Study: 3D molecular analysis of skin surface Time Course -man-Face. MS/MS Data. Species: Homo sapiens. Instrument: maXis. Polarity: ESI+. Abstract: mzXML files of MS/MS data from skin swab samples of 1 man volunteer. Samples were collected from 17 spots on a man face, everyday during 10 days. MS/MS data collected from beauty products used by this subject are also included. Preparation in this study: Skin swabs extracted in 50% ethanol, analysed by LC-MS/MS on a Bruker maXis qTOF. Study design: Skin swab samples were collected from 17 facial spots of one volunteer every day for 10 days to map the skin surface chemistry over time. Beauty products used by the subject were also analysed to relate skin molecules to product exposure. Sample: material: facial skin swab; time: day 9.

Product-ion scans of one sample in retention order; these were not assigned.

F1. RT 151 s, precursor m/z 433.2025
163.0746,12|196.0244,13|226.1210,14|295.2029,11|300.1235,13|323.2043,16|388.6700,12|402.4727,20|404.6758,16|415.2491,12|421.2006,12|430.2101,11|431.2634,18|433.2040,100

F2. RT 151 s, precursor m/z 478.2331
224.0666,70|264.0595,79|296.1611,66|314.9493,72|331.1531,74|349.1492,69|359.7343,62|387.6505,67|401.7264,79|404.0555,70|456.2790,64|470.7485,79|473.1962,100|478.2271,85

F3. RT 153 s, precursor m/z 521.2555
145.0914,28|209.0809,27|225.0865,33|239.0933,33|253.1174,30|259.0894,30|259.9294,34|270.0701,30|289.1167,33|489.4781,32|498.4951,45|502.2243,33|517.8843,30|521.2569,100

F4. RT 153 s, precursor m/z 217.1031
155.0749,40|173.0746,33|174.9676,40|200.1983,22|215.0923,34|217.1039,100

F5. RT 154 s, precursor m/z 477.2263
169.0943,10|175.1625,12|227.1186,11|247.1400,11|277.1050,11|301.2070,14|328.0924,13|347.0325,14|395.8282,14|431.9042,12|439.2147,11|474.5738,14|475.2591,13|477.2317,100

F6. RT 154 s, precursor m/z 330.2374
169.1253,24|175.9642,32|199.1436,100|200.1448,26|201.1265,28|214.1651,32|231.1466,34|231.1899,46|233.1207,29|249.1151,32|275.1174,27|300.1440,25|311.1285,28|313.2067,32

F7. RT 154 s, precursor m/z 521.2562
194.0813,31|223.1349,43|239.8818,34|245.0854,34|268.1764,30|316.1937,33|319.6716,33|341.2174,30|433.4857,30|490.2053,35|507.4879,33|519.1417,32|519.2939,32|521.2562,100

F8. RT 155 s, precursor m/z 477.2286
127.0391,81|133.0970,71|236.0410,100|266.0945,71|268.2122,81|287.1505,86|323.9382,71|332.1788,85|397.1757,78|407.1739,73|421.5029,90|431.9539,100|474.2210,75|474.9122,90

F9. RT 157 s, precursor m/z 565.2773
101.0725,15|132.9822,14|369.1301,20|403.1396,19|430.6931,14|461.2708,21|475.7408,18|479.0850,15|504.2331,18|530.8045,15|557.2541,16|562.7552,21|563.0621,23|565.2822,100

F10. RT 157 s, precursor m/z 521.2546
76.0951,21|162.0873,23|220.0035,23|233.1389,21|260.1605,26|306.8707,24|307.1811,23|357.1605,26|459.0762,21|480.4801,23|498.4936,29|505.5304,27|518.2921,21|521.2548,100

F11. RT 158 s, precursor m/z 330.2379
132.1023,14|171.1484,38|173.1283,25|193.0540,14|199.1454,100|211.1437,15|219.1357,14|228.8436,14|233.1693,14|282.0970,14|295.1924,13|307.6801,13|313.1187,14|314.2114,15

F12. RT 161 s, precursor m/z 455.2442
118.9720,48|177.1172,31|199.0903,36|215.1069,36|232.9263,34|239.0895,64|282.0636,32|308.7004,41|356.1833,35|375.1774,36|427.7284,36|438.8186,45|453.2179,34|455.2493,100

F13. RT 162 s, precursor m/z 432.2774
107.0512,21|164.0978,21|171.1476,23|178.9815,21|213.9990,22|261.1502,21|369.7039,21|412.2054,31|415.2547,100|416.2573,38|419.2094,24|423.9416,21|430.2361,44|430.4452,29

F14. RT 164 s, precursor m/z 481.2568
107.0451,10|129.1068,11|155.1592,14|204.1290,10|212.0557,15|261.1342,14|279.1664,12|290.1601,10|297.8006,11|302.9817,13|363.6519,12|478.2230,11|479.2393,25|481.2614,100

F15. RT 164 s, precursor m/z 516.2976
128.0506,84|143.1180,64|187.1079,79|272.1019,61|283.1444,61|345.1220,67|349.1752,100|367.2017,62|465.1990,80|467.8902,85|498.2849,67|499.2816,90|513.2749,59|514.2629,72

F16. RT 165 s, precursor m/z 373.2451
158.0859,37|171.1086,30|189.1225,31|242.1514,26|243.1345,100|244.1205,23|245.1821,24|263.1353,27|275.0052,40|293.1818,26|303.0276,42|335.0325,28|353.1935,30|356.2171,23

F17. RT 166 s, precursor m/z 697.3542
120.0774,30|229.0876,27|241.0825,26|341.2175,27|453.0747,24|579.2197,23|607.2369,29|620.6802,29|632.2873,35|635.3137,26|668.3093,31|675.1699,30|693.8321,21|697.3510,100

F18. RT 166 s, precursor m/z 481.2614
136.0825,12|198.0189,11|201.1258,10|226.0939,10|292.1772,10|319.0775,10|349.7071,10|437.0900,12|473.2393,14|477.2527,16|477.9573,12|479.0022,14|479.2127,12|481.2603,100

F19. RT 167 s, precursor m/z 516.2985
161.0627,20|171.0825,18|188.0482,18|211.0887,16|238.1064,18|241.0392,16|340.1563,18|345.1700,17|476.2662,22|487.3011,18|499.2752,100|509.2424,21|513.2656,18|516.2941,38

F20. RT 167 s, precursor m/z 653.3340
130.0719,21|181.0457,28|297.9688,22|416.1830,22|423.1879,28|483.7270,25|518.7814,21|539.0535,24|590.2938,22|644.8353,21|646.0135,23|651.1227,30|651.6307,26|653.3317,100

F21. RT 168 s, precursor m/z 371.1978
119.0893,47|125.0281,41|185.1637,41|186.1318,43|209.0925,56|239.0965,52|241.0671,43|242.1448,80|243.1307,100|315.2143,55|320.1060,72|356.7207,68|369.1379,42|369.2155,46

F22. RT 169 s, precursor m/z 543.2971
348.8257,27|395.1594,30|397.9019,27|441.2653,31|480.9891,31|486.2475,26|489.4788,27|515.9387,28|534.7786,27|536.2709,31|540.7833,33|540.9037,33|541.2788,45|543.2980,100

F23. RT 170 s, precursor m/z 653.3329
120.0796,14|143.8380,13|145.0627,20|233.0752,15|428.4327,13|474.8212,15|551.2567,18|564.1870,24|608.7830,15|619.2828,22|645.8823,18|651.5345,24|651.6462,19|653.3384,100

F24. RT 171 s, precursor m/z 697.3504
146.8203,27|213.1295,24|220.0685,29|284.1769,34|294.1642,37|325.1430,29|501.7207,30|529.2239,26|596.6846,48|633.6394,34|649.8489,30|694.3439,48|695.0280,40|697.3599,100

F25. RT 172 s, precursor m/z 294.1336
134.9703,22|175.0677,13|185.0769,16|231.0104,18|233.0690,17|237.2227,17|253.2155,29|271.1374,14|272.9264,12|275.1108,16|286.0755,21|288.8697,18|292.1943,14|294.1372,100

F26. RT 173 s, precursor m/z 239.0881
75.9180,4|99.0458,4|99.0874,4|101.1125,5|120.0818,9|126.1276,4|126.9313,4|127.0390,5|157.0141,4|171.0903,6|192.0988,10|219.0685,6|221.1591,4|239.0894,100

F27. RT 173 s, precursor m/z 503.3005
116.0721,28|130.0515,27|132.1045,35|133.0839,33|177.1088,100|188.0591,29|210.1172,32|221.1453,31|240.1592,28|262.1127,36|265.1632,26|459.2765,39|501.7024,36|503.3006,64

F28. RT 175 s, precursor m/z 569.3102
120.0818,21|259.0446,19|397.1518,18|432.7484,19|437.8809,18|442.2147,17|454.7495,17|461.1297,19|505.2351,22|544.2553,20|566.0840,22|566.2856,34|567.2962,30|569.3162,100

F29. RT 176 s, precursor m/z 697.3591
120.0774,13|156.9518,14|305.1090,15|358.8215,16|436.1459,14|605.6635,16|619.3073,14|630.2669,14|637.8394,21|639.0715,19|647.3345,20|686.3396,18|693.6012,15|697.3611,100

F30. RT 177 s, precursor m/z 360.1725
102.0634,17|123.0597,13|167.0687,11|199.1804,12|219.1246,17|252.1178,12|310.0937,14|313.1469,12|336.1080,19|339.2607,13|340.2512,12|342.1372,15|357.6723,15|360.1727,100

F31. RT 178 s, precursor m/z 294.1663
107.0699,79|110.0205,84|112.0107,57|120.0799,100|139.0496,79|177.1120,100|195.9770,66|207.0800,81|214.0283,81|235.1216,71|263.1418,83|266.0945,93|279.1133,72|291.0321,69

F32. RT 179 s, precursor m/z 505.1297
130.0652,22|154.1914,20|211.1756,22|241.0888,25|277.1085,21|302.2443,21|323.1404,20|335.1528,23|367.1217,23|367.7054,21|373.2524,26|443.7146,24|465.1305,21|505.1322,100

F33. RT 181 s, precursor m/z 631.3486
111.0416,20|217.1112,17|261.1273,23|306.1605,18|331.1676,22|352.2278,20|379.2285,17|437.2384,25|561.1088,19|625.0515,16|627.6166,18|629.6277,24|629.8075,18|631.3567,100

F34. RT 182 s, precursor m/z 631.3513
202.0868,27|287.1371,26|315.0589,26|327.2063,32|447.0749,25|504.6808,27|525.2983,24|581.9535,22|583.7698,24|622.8840,27|627.8812,24|629.3433,32|629.6678,22|631.3575,100

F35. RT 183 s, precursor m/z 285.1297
93.9087,13|175.0388,14|180.8022,15|193.1509,12|241.2464,11|243.2375,14|253.0796,17|265.2544,12|266.1563,13|268.0689,14|275.0846,17|283.1210,19|283.2651,15|285.1315,100

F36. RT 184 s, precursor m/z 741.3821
216.0978,11|235.0424,10|425.1273,10|477.7013,11|484.1566,9|549.1749,9|585.2618,11|613.7090,10|623.3414,10|668.6804,10|682.1130,10|737.4709,12|738.7800,11|741.3841,100

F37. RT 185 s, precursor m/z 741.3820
110.0727,8|220.1158,8|291.0185,9|323.2007,7|415.1647,10|477.5356,7|501.5424,8|519.0991,7|566.6242,7|631.3869,7|729.9879,7|738.1791,8|739.3680,8|741.3853,100

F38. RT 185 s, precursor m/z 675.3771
87.0452,17|108.0896,19|139.0707,21|173.0773,16|188.0756,23|272.9627,23|341.1146,17|375.2006,18|397.1797,18|527.0650,17|632.0122,16|669.7714,22|671.3382,23|675.3750,100

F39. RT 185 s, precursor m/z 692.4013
111.0396,18|178.1093,18|201.1287,17|267.1572,19|305.1578,22|554.8279,21|561.3918,21|626.0272,21|629.0785,23|646.7526,23|675.3768,100|689.4615,18|690.3450,21|692.4051,73

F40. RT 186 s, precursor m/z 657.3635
151.0318,5|199.1127,6|201.1258,5|368.9120,5|419.2297,5|574.4584,7|597.3699,6|599.2734,7|621.8655,7|636.6535,5|654.3244,11|654.7639,6|655.3455,10|657.3660,100

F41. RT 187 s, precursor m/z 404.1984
123.0133,21|185.1202,22|186.0801,18|199.1464,19|219.1275,20|245.1196,30|276.0887,20|296.7880,21|305.1658,28|310.7037,21|320.1734,20|360.6708,21|393.0610,18|404.1986,100

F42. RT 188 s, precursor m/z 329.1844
87.9146,76|135.0513,79|177.1199,89|186.9881,67|190.0789,71|202.0755,70|210.1126,71|215.2004,76|243.0396,71|254.1604,100|265.1862,64|284.1467,74|295.9077,65|311.1331,67

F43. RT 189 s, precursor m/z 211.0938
125.9892,46|143.9956,21|146.1531,23|151.0075,28|165.1244,39|191.1266,57|200.0548,32|209.0810,43|211.0914,100

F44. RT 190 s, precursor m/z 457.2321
133.0915,64|233.0752,38|239.1560,34|243.1282,49|325.1323,43|327.2047,36|404.2315,34|414.2407,41|416.2361,37|426.2234,33|445.4855,40|454.2882,41|454.7965,46|457.2321,100

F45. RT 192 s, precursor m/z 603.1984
133.0833,22|158.0785,24|185.1610,22|232.1221,25|309.1483,27|314.7057,25|363.2043,25|413.2651,23|553.5162,32|554.0314,26|568.1082,34|601.1611,25|601.3298,44|603.2031,100

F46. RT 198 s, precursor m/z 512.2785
177.1146,62|213.0394,43|217.0994,83|255.1516,46|305.1598,100|327.1702,46|330.1867,48|349.1863,46|372.2418,55|409.6879,43|415.2296,49|469.2559,47|490.2658,77|512.2833,77

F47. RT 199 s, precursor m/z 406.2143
120.0907,12|122.8745,15|155.0677,12|183.1356,16|232.1254,14|242.9965,13|385.8666,18|385.9600,13|389.1848,17|396.1932,13|403.8640,17|404.2056,22|404.7022,18|406.2169,100

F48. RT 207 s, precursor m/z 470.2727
144.1174,82|183.0357,82|285.1574,80|299.2105,74|329.1461,83|442.2065,86|442.5243,83|444.8514,88|445.2379,100|449.2195,94|451.8640,77|455.4121,89|459.7505,77|461.2710,85

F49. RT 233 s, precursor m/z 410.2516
103.0734,41|120.0862,35|211.1033,35|292.0924,35|302.1821,28|311.1919,28|353.1923,31|367.1637,39|390.9492,33|407.1996,55|408.2108,26|408.2657,29|408.7017,38|410.2533,100

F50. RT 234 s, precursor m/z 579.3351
85.8701,27|217.0791,40|253.0765,26|259.0673,36|272.1612,31|315.1332,32|382.2268,31|517.1604,28|537.2991,26|537.6133,32|576.1826,30|577.2675,29|577.3058,35|579.3314,100

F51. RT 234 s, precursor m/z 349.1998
110.9746,79|175.9802,53|188.9803,54|211.1295,67|236.1299,53|237.1035,74|277.7285,54|283.1603,75|295.2235,65|303.1205,63|336.1266,70|347.1868,82|347.2553,61|349.1956,100

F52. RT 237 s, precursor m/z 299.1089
109.1080,7|110.1040,6|146.9240,6|170.1596,6|185.0363,6|207.1371,6|211.0616,12|257.2544,11|258.2635,6|271.0782,6|289.0591,7|297.1639,11|297.2512,7|299.1104,100

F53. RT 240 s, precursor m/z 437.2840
174.9652,39|210.0694,40|231.0984,49|241.1074,33|251.1641,37|275.1507,39|296.2366,34|309.0785,37|349.2126,36|389.2355,45|435.1985,34|435.2384,41|435.2947,42|437.2793,100

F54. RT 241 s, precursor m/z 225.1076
118.0601,12|125.0929,16|141.9588,14|143.9719,15|160.9898,13|186.9721,23|191.1784,16|194.7672,2|205.1202,10|209.1879,14|223.0878,7|223.1324,16|225.1071,100

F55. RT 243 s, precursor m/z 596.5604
110.0699,38|210.1388,37|273.1868,40|293.1380,44|366.2837,39|444.7849,43|496.7235,42|531.2275,52|569.2908,44|572.0389,46|580.8121,48|593.2581,38|594.2426,62|596.5543,100

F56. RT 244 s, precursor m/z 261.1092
111.0836,29|177.1120,32|199.9928,27|217.9302,38|241.0826,27|245.0762,18|259.1216,18|261.1102,100

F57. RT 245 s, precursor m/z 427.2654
109.0644,24|118.0837,24|280.1117,20|293.2126,18|298.1441,27|333.1118,24|335.2111,23|401.1681,23|409.2127,20|409.2651,18|424.2803,42|425.2489,29|425.2775,37|427.2645,100

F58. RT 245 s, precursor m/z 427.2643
121.1004,39|133.0833,37|175.0363,34|222.1373,47|232.0494,42|251.1740,38|279.1034,47|405.7738,41|414.4353,50|415.7735,37|424.2084,40|424.3191,38|425.2154,41|425.2842,100

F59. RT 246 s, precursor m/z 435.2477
155.0725,30|164.1158,32|234.8806,31|263.1096,33|293.2161,34|295.2337,36|312.2250,64|313.2316,37|380.6835,34|399.2372,31|426.2564,38|433.2076,100|433.2374,34|433.2747,31

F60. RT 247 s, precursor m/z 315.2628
133.0650,8|135.9596,8|145.9079,8|207.9545,9|212.1999,100|213.2051,20|216.9354,8|231.1771,8|255.1738,9|266.1369,8|285.2854,7|288.1364,9|313.1602,33|315.2667,16

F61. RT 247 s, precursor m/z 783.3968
150.1211,58|179.1149,62|221.1299,65|229.1546,63|247.0620,82|286.9181,63|308.8860,80|322.1963,71|358.1433,62|377.1619,63|487.8423,63|623.7490,65|780.6048,86|783.3920,100

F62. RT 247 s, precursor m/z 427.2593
206.0017,25|220.9317,25|244.9517,23|312.2286,33|329.1968,26|388.0427,24|395.1517,25|407.1342,24|412.0725,31|417.2603,28|425.2400,31|425.2769,24|425.7102,27|427.2643,100

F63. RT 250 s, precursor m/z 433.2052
111.0464,19|113.0601,21|137.0642,20|155.0744,58|170.8225,20|173.1193,23|217.1111,21|227.1338,31|234.1736,22|317.1255,20|370.1522,23|377.1850,20|389.1892,26|433.2088,100

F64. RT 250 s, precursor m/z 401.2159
108.9792,43|158.0860,40|171.1036,30|175.1127,32|246.0869,36|264.9887,43|339.9212,40|365.8835,40|367.2401,38|379.1822,31|383.1963,35|384.2812,40|399.3407,38|401.2160,100

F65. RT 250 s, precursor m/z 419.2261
120.0753,38|125.0905,30|227.1275,55|231.1241,81|233.1585,30|238.0729,29|243.9435,35|245.1379,100|245.2976,31|269.2239,34|383.1947,84|384.2061,31|401.2249,72|403.2200,30

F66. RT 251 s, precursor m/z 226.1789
78.8878,59|130.9998,68|142.9776,66|144.0028,64|145.9463,71|156.1476,71|172.1387,100|185.0473,71|185.1150,79|198.1844,96|199.1944,71|206.1988,64|209.1905,54|214.1070,61

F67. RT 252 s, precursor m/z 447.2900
123.0465,12|123.0863,18|198.1087,17|255.1609,17|287.8999,13|309.9923,13|359.2175,18|359.2552,12|426.3197,18|428.2558,13|429.2614,19|433.2134,34|434.2157,15|447.2960,100

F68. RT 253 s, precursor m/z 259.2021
103.0613,41|137.1271,69|164.0572,67|168.9288,67|201.1571,70|206.9397,41|225.1375,59|232.7533,6|243.2414,48|243.7911,16|245.7622,45|257.1408,54|257.2520,100

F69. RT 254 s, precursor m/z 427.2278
81.9758,9|237.1495,8|250.0524,9|287.1204,10|305.1580,7|328.1035,10|347.2590,7|373.1642,9|407.3470,7|408.2634,15|416.1754,12|416.7400,8|425.2489,16|427.2322,100

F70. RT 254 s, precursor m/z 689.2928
129.1046,41|150.0576,36|274.1216,30|300.1616,35|324.1750,34|341.0707,32|473.1988,33|488.8715,31|530.6080,44|616.3398,41|646.1559,32|671.1221,36|687.0236,39|689.3006,100

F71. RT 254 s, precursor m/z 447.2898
75.0225,15|155.0750,15|195.0559,16|229.1420,19|261.1151,16|264.9240,15|337.0760,15|427.2309,15|432.2935,17|433.2134,29|444.3271,16|445.1960,20|445.2339,15|447.2925,100

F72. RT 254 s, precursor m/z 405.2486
123.1216,31|125.0994,24|171.1033,26|217.1393,100|227.1264,84|245.1400,97|295.2612,24|313.2035,29|323.0829,28|356.8939,26|369.2197,27|387.2354,96|388.2383,63|391.2289,27

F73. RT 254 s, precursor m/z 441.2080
131.0659,35|148.1135,44|202.1237,29|207.0887,26|227.0648,36|247.0213,29|269.1847,37|281.9536,39|283.0743,40|322.1570,45|376.2271,30|397.1522,28|439.2444,29|441.2115,100

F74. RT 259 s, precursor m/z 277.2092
141.9703,9|157.0193,57|165.8978,54|183.1004,58|189.0760,46|231.9251,66|235.1705,57|240.1935,25|243.2197,7|256.0392,72|275.1275,100|275.1602,54

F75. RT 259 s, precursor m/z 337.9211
151.0859,85|200.9484,69|226.1452,97|263.1680,73|277.2016,64|281.0722,66|293.1686,58|297.1419,59|297.2722,44|301.1695,61|331.2151,59|335.1787,66|335.2079,47|336.2127,100

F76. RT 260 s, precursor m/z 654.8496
93.9667,28|150.0894,28|213.1501,28|219.9979,27|337.0945,37|337.9207,100|339.9159,47|362.9316,38|374.2802,30|382.9395,25|498.2234,25|577.1770,36|638.3583,26|639.3343,25

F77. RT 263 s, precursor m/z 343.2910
104.0517,57|104.1024,51|110.0644,85|121.0763,61|129.9677,74|161.0578,62|175.1100,65|253.9384,57|261.1794,50|276.1188,53|291.1001,57|341.1662,56|341.2700,100|341.7032,50

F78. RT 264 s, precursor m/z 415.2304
162.1381,18|165.8158,16|171.1064,32|189.1155,16|227.1293,24|235.1156,20|246.1087,18|269.1684,16|338.8542,16|344.1247,16|377.1812,19|412.7718,22|413.2680,20|415.2306,100

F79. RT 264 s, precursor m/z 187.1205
103.9563,34|113.0706,20|114.1271,25|141.0919,31|145.9487,29|146.1075,32|151.9801,36|161.9760,34|162.0089,25|166.9505,33|167.0277,44|185.1189,45|187.1229,100

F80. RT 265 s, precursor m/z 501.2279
143.1062,10|145.8839,8|194.0621,9|217.0498,9|295.1476,8|333.1920,8|337.9207,8|340.2846,7|405.2409,10|405.3811,9|449.6671,8|458.1434,9|494.2595,9|501.2317,100

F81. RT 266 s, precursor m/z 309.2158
148.0724,67|149.0913,100|152.9410,73|156.1054,78|171.1453,67|206.1503,77|218.1596,77|238.0822,68|262.2186,73|291.2191,77|307.0908,60|307.1543,77|307.1849,87|307.2128,75

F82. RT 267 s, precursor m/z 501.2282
107.0884,28|116.0702,27|117.0651,28|183.1651,36|236.0351,35|253.0797,31|262.0389,28|306.9965,32|361.1554,27|363.1400,30|413.2531,29|479.1901,27|499.2300,28|501.2349,100

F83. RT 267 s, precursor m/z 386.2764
119.0619,51|160.0389,33|165.0504,39|192.8882,54|196.0969,52|206.0931,35|209.1128,41|272.1382,58|274.0524,54|300.1926,37|302.2272,36|310.1992,34|367.1714,38|386.2807,100

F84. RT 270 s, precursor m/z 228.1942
90.9791,31|105.0714,40|113.0961,42|131.9493,36|133.0972,31|137.0969,39|163.1077,28|165.1604,36|187.1333,38|193.1517,83|194.1647,31|207.0916,32|211.1729,30|228.1926,100

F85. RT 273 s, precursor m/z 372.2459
134.0956,77|161.0251,100|176.1071,65|225.1586,65|263.1293,73|277.2149,75|281.2091,63|309.9261,65|313.0066,67|321.0080,56|335.2189,87|354.2783,71|369.3717,69|370.1333,65

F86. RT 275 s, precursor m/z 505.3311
200.9031,73|201.0075,77|226.9149,70|239.0904,75|250.1741,82|280.8417,62|336.2177,71|337.2440,73|371.2174,62|376.2346,84|464.2124,64|471.0773,70|471.7125,100|503.2354,66

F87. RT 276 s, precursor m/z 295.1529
95.0424,48|112.0128,48|125.1105,46|200.0745,43|235.1339,43|255.2309,42|256.2621,36|275.1375,43|275.2563,39|278.2428,40|280.2317,36|293.1653,75|293.2433,51|295.1513,100

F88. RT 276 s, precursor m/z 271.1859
85.1138,22|103.0290,16|125.0928,21|133.0994,20|152.1568,16|158.9793,18|190.1806,18|195.1032,16|207.2176,17|229.2216,28|253.1462,16|254.2466,20|269.1913,17|271.1883,100

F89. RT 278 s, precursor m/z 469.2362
171.1166,43|200.8467,31|217.0996,31|247.0933,37|276.9265,45|331.1932,32|393.0892,40|449.2366,44|451.3314,37|465.9509,50|466.9826,47|467.2257,32|467.2723,100|469.2405,94

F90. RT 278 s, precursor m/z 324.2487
149.1302,9|207.1717,7|209.9397,8|263.2001,10|266.2343,10|268.1962,12|273.8910,10|285.2870,21|297.1245,11|304.3797,8|307.2128,11|320.0848,9|322.2285,15|324.2509,100

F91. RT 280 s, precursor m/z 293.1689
109.1019,78|142.1222,66|165.0837,69|183.0939,95|229.8204,88|232.9387,100|233.1514,68|235.1371,85|243.1577,71|250.0336,68|275.1904,81|278.2463,66|287.1475,71|290.8151,78
